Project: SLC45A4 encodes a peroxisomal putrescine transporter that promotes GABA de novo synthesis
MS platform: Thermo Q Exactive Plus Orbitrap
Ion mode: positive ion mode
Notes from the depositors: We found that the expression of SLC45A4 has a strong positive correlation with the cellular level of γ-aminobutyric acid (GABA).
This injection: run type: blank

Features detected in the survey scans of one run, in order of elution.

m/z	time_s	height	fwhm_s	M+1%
141.091	429	2.2e4	5	-
396.932	429	4.6e4	34	-
83.050	429	2.3e4	4	-
274.273	429	2.1e4	3	-
198.148	429	2.7e4	37	-
172.169	429	2.3e4	5	-
128.071	430	4.0e4	32	-
264.976	430	3.0e4	38	-
112.076	430	2.5e4	54	-
202.144	430	2.5e4	37	-
101.108	430	3.0e4	51	-
437.908	430	2.8e4	26	-
244.263	430	2.5e4	40	-
255.100	430	3.2e4	7	-
179.128	430	2.7e4	11	-
75.100	430	2.5e4	17	-
324.201	430	2.3e4	2	-
88.051	431	2.3e4	31	-
154.086	431	2.3e4	2	-
295.158	432	2.5e4	10	-
225.997	432	2.1e4	7	-
167.118	433	2.4e4	12	-
337.983	433	2.3e4	4	-
384.325	433	2.1e4	5	-
148.097	434	3.1e4	276	-
227.175	434	2.4e4	20	-
160.097	434	2.2e4	4	-
306.263	434	3.3e4	124	-
296.170	434	2.5e4	11	-
437.345	435	4.3e4	34	-
374.062	435	3.2e4	35	-
218.154	435	3.2e4	62	-
154.122	435	2.2e4	20	-
432.387	435	4.4e4	42	-
267.171	435	2.6e4	53	-
289.248	435	3.1e4	33	-
209.153	436	3.5e4	93	-
372.065	436	3.2e4	44	-
183.102	436	2.7e4	45	-
218.138	436	2.6e4	35	-
